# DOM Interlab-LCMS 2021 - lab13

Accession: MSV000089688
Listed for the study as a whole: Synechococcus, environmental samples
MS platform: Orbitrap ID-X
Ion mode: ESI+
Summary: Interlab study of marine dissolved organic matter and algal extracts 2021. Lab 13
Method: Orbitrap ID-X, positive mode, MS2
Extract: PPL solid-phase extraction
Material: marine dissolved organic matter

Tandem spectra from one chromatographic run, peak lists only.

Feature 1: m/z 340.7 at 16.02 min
340.7 100
340.7 62
155.3 17
173.5 9
146.8 8
146.9 7
182.2 6
202.7 6
225.5 6
76.4 6
151.5 5
146.8 5
164.8 5
80.8 5

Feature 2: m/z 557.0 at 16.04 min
371.6 100
89.1 85
133.2 74
217.1 41
227.2 38
372.6 23
177.3 23
159.1 22
557.0 21
91.1 19
173.5 16
81.0 10
283.5 9
353.2 8

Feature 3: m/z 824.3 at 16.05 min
824.3 100
712.1 24
713.1 23
599.9 17
173.5 12
487.6 10
600.9 8
173.5 3
91.7 2
91.7 2
91.6 2
533.9 2
488.6 2
325.4 2

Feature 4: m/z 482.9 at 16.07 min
283.5 100
89.1 49
133.2 40
177.3 14
284.5 13
173.5 6
465.8 6
130.2 5
441.7 5
239.4 5
482.9 5
195.3 4
442.7 3
466.8 2

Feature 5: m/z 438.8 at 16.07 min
239.4 100
89.1 50
133.2 38
357.5 30
177.3 8
240.4 8
173.5 7
421.8 5
195.3 5
151.2 4

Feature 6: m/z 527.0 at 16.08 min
327.5 100
133.2 80
89.1 79
328.5 24
177.3 19
527.0 14
134.2 7
509.9 6
283.5 5
239.4 5
221.4 4
510.9 4
130.2 3
87.1 3

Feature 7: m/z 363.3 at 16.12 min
91.1 100
159.1 46
227.2 21
195.3 9
89.1 8
173.5 7
133.2 5
173.5 5
151.2 3
165.7 2

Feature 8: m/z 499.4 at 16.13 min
227.2 100
91.1 51
159.1 51
363.3 6
295.2 6
228.2 4
173.5 3

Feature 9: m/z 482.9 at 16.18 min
283.5 100
89.1 66
133.2 48
177.3 16
284.5 12
173.5 7
130.2 7
465.8 6
239.4 5
357.5 4
441.7 4
482.9 4
195.3 3
398.6 3

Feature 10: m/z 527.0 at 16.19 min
327.5 100
133.2 79
89.1 79
328.5 26
177.3 18
527.0 17
283.5 7
239.4 5
134.2 5
509.9 4
90.2 4
173.5 3
510.9 3
173.5 3

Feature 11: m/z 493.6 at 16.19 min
357.5 100
398.6 53
425.6 29
173.5 28
358.5 19
399.6 10
493.8 10
493.9 8
426.6 6
357.5 5
115.2 4
116.2 4
306.8 3
154.0 3

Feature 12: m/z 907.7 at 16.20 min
173.5 100
227.2 53
159.1 19
363.3 11
431.3 10
792.6 8
499.4 7
291.3 7
597.6 7
518.9 7
692.9 7
290.4 6
308.2 6
159.3 5

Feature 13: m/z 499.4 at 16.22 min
227.2 100
159.1 52
91.1 50
363.3 7
228.2 5
295.2 5
173.5 4

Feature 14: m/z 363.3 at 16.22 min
91.1 100
159.1 50
227.2 25
89.1 7
195.3 5
133.2 3

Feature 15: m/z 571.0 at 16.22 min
371.6 100
89.1 93
133.2 78
571.0 28
177.3 25
372.6 23
173.5 15
173.5 9
283.5 8
130.2 8
327.5 7
221.4 7
554.0 7
87.1 4

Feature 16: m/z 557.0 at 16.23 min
89.1 100
217.1 98
227.2 94
371.6 88
133.2 84
159.1 43
91.1 40
81.0 37
353.2 36
372.6 22
177.3 20
173.5 18
557.0 17
327.5 11

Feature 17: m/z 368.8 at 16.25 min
368.8 100
324.6 32
173.5 4
101.2 2
71.2 1
89.1 1
197.1 1
284.1 1
85.0 1
200.9 1
354.3 1
173.8 1

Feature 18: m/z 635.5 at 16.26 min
227.2 100
159.1 35
91.1 25
363.3 23
431.3 14
173.5 10
295.2 5
228.2 4
364.3 2

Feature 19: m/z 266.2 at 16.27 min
130.1 100
63.0 63
225.4 58
91.1 17
173.5 16
210.4 12
266.5 9
100.2 9
171.2 7
198.2 4
185.1 3
150.9 3
182.9 3
95.2 3

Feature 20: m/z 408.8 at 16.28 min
195.3 100
89.1 48
133.2 32
177.3 9
196.3 6
107.2 4
391.7 4
151.2 3
91.1 3
197.4 3
146.9 3
118.1 2
95.2 2
173.5 2

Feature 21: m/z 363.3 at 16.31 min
91.1 100
159.1 50
227.2 30
89.1 5
195.3 5
173.5 4
133.2 3

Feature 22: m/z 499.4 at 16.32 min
227.2 100
91.1 54
159.1 53
173.5 7
363.3 7
228.2 5
295.2 4

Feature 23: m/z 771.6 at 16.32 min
227.2 100
363.3 30
159.1 29
431.3 29
91.1 13
295.2 7
228.2 6
499.4 6
173.5 5
146.9 3
146.8 3
191.9 3
344.8 3
244.4 3

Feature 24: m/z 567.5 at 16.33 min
227.2 100
159.1 38
91.1 28
363.3 17
295.2 6
228.2 5
311.6 4
283.6 4
431.3 3
282.6 3
567.1 3
173.5 2

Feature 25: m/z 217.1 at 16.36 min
217.3 100
81.0 53
173.5 16
91.1 10
135.1 2
198.7 2
159.7 1
78.7 1
105.8 1
55.2 1

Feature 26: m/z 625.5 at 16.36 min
227.2 100
217.1 77
159.1 35
353.2 30
91.1 28
173.5 28
421.3 26
81.0 25
363.3 10
282.6 5
173.5 5
150.6 4
336.1 4
84.2 4

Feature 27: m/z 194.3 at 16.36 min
194.3 100
135.2 98
58.1 26
107.2 12
176.2 4
173.5 3
194.4 2
194.3 2
59.1 2

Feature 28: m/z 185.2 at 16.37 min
141.1 100
140.1 98
144.1 71
118.1 57
117.1 52
173.5 32
145.1 26
121.1 22
62.0 16
185.2 15
182.2 14
63.0 10
122.1 9
162.1 9

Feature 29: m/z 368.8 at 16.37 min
368.8 100
324.6 22
173.5 1
91.1 1

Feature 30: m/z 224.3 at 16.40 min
155.1 100
114.1 95
183.2 69
224.4 59
179.2 43
201.2 38
93.2 37
160.1 29
132.1 28
142.1 27
165.2 26
156.1 23
166.3 19
121.2 17

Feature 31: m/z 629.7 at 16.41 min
357.5 100
425.6 40
358.5 26
493.6 23
589.1 20
89.1 13
133.2 13
416.7 13
173.5 9
91.1 9
265.5 9
630.0 9
426.6 8
146.9 7

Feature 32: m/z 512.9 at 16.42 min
327.5 100
89.1 73
133.2 73
177.3 18
512.9 16
328.5 14
173.5 12
283.5 12
495.9 9
91.1 8
130.2 8
227.2 7
134.2 7
309.2 6

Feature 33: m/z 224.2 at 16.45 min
114.1 100
155.1 94
224.4 91
183.2 76
179.2 72
201.2 66
93.2 54
156.1 50
132.1 33
165.2 29
160.1 29
142.1 27
178.1 25
121.2 23

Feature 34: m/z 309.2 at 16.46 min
91.1 100
159.1 31
59.1 12
227.2 7
309.4 6
117.2 3
146.9 3
173.5 2

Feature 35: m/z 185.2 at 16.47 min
141.1 100
140.1 100
118.1 69
144.1 65
117.1 60
121.1 28
173.5 17
185.2 14
62.0 14
145.1 12
173.5 10
182.2 9
181.2 9
58.0 9

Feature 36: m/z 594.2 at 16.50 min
310.6 100
173.5 59
594.2 36
327.7 32
89.1 27
309.6 21
311.6 19
133.2 14
173.5 9
328.7 7
91.1 7
177.3 7
338.7 7
282.6 7

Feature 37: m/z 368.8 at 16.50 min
368.8 100
324.6 18
173.5 3
327.4 1

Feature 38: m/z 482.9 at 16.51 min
283.5 100
89.1 67
133.2 54
177.3 18
284.5 15
465.8 8
482.9 7
239.4 6
357.5 4
441.7 3
195.3 3
466.8 3
134.2 3
130.2 3

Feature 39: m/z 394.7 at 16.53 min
195.3 100
89.1 46
133.2 27
196.3 9
151.2 6
394.7 6
173.5 6
173.5 5
377.7 5
177.3 5
130.2 4
91.1 4
107.2 4
81.0 3

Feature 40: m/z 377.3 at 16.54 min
91.1 100
89.1 46
159.1 39
195.3 37
173.5 20
133.2 19
81.0 14
241.1 12
173.5 12
263.1 9
295.2 8
227.2 7
120.7 6
120.7 6

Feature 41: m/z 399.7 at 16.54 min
399.7 100
399.7 12
358.5 11
173.5 9
359.5 7
146.8 6
311.6 4
146.9 4
283.7 4
149.2 4
363.7 4
146.8 3
249.1 3
371.5 3

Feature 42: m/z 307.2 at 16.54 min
91.1 100
130.1 57
63.0 24
173.5 10
173.5 5
159.1 5
307.5 4
198.2 4
171.2 3
307.5 3
239.1 2
176.4 2
189.1 2
208.6 2

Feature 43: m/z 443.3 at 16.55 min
91.1 100
159.1 39
307.2 28
227.2 27
239.1 20
261.1 14
173.5 9
217.1 5
130.1 4
279.2 4
173.6 2

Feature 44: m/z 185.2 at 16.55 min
140.1 100
141.1 99
118.1 61
144.1 59
117.1 56
121.1 27
62.0 12
185.2 11
99.1 8
145.1 8
181.2 7
162.1 7
182.2 6
185.2 6

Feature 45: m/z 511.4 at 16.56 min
91.1 100
307.2 96
227.2 76
159.1 53
239.1 35
261.1 20
89.1 17
217.1 11
173.5 10
146.8 8
130.1 7
146.9 6
308.2 6
133.2 6

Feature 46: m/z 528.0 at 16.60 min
133.2 100
89.1 94
327.5 69
328.5 48
177.3 24
173.5 21
134.2 20
91.1 18
87.1 15
528.0 14
130.1 12
266.2 11
90.2 11
511.9 10

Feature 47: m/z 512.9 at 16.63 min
327.5 100
89.1 82
133.2 74
91.1 26
159.1 19
177.3 18
328.5 18
173.5 15
227.2 15
283.5 14
309.2 13
512.9 12
241.1 10
130.2 9

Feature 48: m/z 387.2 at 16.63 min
91.1 100
173.5 46
130.1 23
387.6 20
278.2 10
173.5 10
173.5 9
239.1 8
387.6 8
325.7 7
237.1 7
63.0 7
252.6 5
109.7 5

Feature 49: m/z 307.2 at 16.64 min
91.1 100
130.1 26
63.0 13
173.5 6
173.5 6
159.1 6
239.1 3
198.2 2
307.5 2

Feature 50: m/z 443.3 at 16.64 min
91.1 100
159.1 33
307.2 27
227.2 25
239.1 25
261.1 16
173.5 8
217.1 4
279.2 3

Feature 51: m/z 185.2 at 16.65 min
141.1 100
140.1 91
118.1 57
144.1 53
117.1 50
121.1 21
185.2 14
173.5 13
62.0 11
145.1 9
182.2 7
162.1 7
99.1 7
58.0 6

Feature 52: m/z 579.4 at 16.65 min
91.1 100
227.2 83
307.2 77
159.1 48
173.5 37
239.1 20
261.1 19
323.7 15
295.6 14
375.3 12
282.6 11
357.5 11
443.3 9
313.6 9

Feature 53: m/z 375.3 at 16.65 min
91.1 100
159.1 23
239.1 17
271.1 14
261.1 11
130.1 11
294.2 11
307.2 10
227.2 8
199.1 7
289.2 5
173.5 5
217.1 4
146.9 4

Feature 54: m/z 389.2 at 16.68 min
91.1 100
185.1 23
239.1 19
253.1 15
173.5 15
261.1 10
159.1 9
130.1 7
307.2 6
217.1 4
280.2 4
96.2 4
303.8 3
169.5 3

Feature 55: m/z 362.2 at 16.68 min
91.1 100
159.1 40
185.1 29
227.2 27
173.5 25
362.6 12
104.5 7
262.3 6
101.8 6
62.9 6
96.4 6
100.5 5
166.6 5
118.5 5

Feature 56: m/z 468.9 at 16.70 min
283.5 100
89.1 79
133.2 50
177.3 15
239.4 14
239.1 12
91.1 10
451.8 9
284.5 7
130.2 7
173.5 5
195.3 4
90.2 3
468.8 3

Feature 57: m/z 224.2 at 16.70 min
114.1 100
224.4 55
142.1 50
156.1 36
93.2 35
201.2 30
138.1 30
165.2 26
178.1 24
155.1 22
179.2 21
183.2 19
160.1 19
115.1 17

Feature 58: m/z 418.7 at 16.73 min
201.3 100
401.6 64
129.2 45
111.2 32
149.2 26
183.3 26
147.2 25
173.5 25
71.2 19
91.1 18
329.5 17
101.2 14
173.5 11
255.4 10

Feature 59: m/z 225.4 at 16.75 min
118.1 100
162.1 44
141.1 44
117.1 31
185.2 24
140.1 22
144.1 22
100.1 19
99.1 11
225.4 6
59.0 3
116.1 3
114.1 3
225.4 2

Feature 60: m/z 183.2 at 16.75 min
142.1 100
119.1 45
60.0 22
114.1 11
155.1 10
183.2 8
101.1 3
132.1 3
95.2 3
140.1 3
73.0 3
173.5 2
183.2 2

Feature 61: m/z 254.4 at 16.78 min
198.3 100
254.4 54
173.5 13
83.1 6
91.1 6
113.1 5
103.8 5
205.1 4
57.7 4
163.8 4
101.2 4
132.5 4
109.6 4
77.5 4

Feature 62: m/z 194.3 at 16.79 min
194.3 100
135.2 88
58.1 25
176.2 18
107.2 14
149.2 4
173.5 4
194.4 3
135.2 3
55.5 2
105.2 2

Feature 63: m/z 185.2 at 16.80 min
141.1 100
140.1 86
118.1 61
117.1 56
144.1 54
121.1 27
62.0 13
185.2 11
162.1 9
145.1 7
182.2 7
181.2 7
99.1 6
185.2 5

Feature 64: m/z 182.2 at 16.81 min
140.1 100
117.1 55
141.1 30
99.1 23
118.1 21
141.3 15
126.1 11
58.0 11
113.1 8
118.1 7
100.1 5
118.1 4
141.1 4
182.4 4

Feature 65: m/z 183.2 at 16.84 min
142.1 100
119.1 43
60.0 23
114.1 13
155.1 12
183.2 8
95.2 8
132.1 4
101.1 3
183.2 3
173.5 3
57.0 3
138.2 2
73.0 2

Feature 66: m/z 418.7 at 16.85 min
201.3 100
401.6 81
129.2 49
111.2 40
149.2 36
173.5 31
71.2 29
183.3 28
329.5 26
147.2 21
91.1 15
101.2 15
402.6 13
85.2 13

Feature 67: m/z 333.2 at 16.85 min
269.1 100
197.1 34
173.5 25
292.2 21
207.1 18
251.1 17
117.0 17
165.2 15
287.2 14
153.1 13
151.2 11
251.3 11
135.0 10
270.1 10

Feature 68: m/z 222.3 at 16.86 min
222.3 100
182.2 61
113.1 60
58.1 53
178.3 41
119.2 39
112.1 38
159.1 35
181.2 35
153.1 32
154.1 31
135.2 27
163.2 26
91.1 19

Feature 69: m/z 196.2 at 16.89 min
114.1 100
155.1 90
132.1 36
73.0 26
91.0 13
173.5 6
196.4 4
173.1 4
134.1 3
52.0 3
156.1 3
127.1 3
168.2 3
196.2 2

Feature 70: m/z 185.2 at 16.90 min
141.1 100
140.1 85
118.1 61
144.1 52
117.1 48
121.1 25
62.0 11
185.2 10
182.2 9
162.1 6
181.2 6
58.0 5
185.2 5
145.1 5

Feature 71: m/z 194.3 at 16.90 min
194.3 100
135.2 91
58.1 22
107.2 11
112.1 8
173.5 5
113.1 4
149.2 3
194.3 3
112.1 2
71.0 2
194.3 2
72.0 2
117.8 2

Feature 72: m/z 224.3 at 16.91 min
114.1 100
142.1 48
224.4 32
160.1 21
155.1 18
183.2 17
93.2 17
201.2 16
156.1 16
165.2 15
132.1 14
138.1 13
178.1 11
179.2 11

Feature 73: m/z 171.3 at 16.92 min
171.3 100
72.1 81
89.2 55
55.1 19
83.2 19
130.3 15
78.4 6
88.7 6
113.5 5
70.1 5
56.7 5
88.5 5
51.1 4
56.4 4

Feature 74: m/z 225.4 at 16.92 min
118.1 100
162.1 46
141.1 42
117.1 32
185.2 23
144.1 22
140.1 21
100.1 20
99.1 11
225.4 5
114.1 3
116.1 3
59.0 3
225.4 3

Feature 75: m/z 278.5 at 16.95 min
219.3 100
201.2 30
278.5 14
166.3 12
173.5 6
149.2 5
151.2 4
173.2 2
278.5 2

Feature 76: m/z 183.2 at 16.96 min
142.1 100
119.1 46
60.0 21
114.1 17
155.1 16
183.2 8
132.1 6
183.2 4
95.2 4
101.1 4
73.0 3
140.1 3
57.0 3
143.1 2

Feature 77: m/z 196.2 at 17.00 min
114.1 100
73.0 33
155.1 24
132.1 17
91.0 16
127.1 6
52.0 4
173.5 3
150.1 3
173.1 3
132.1 3
93.1 2
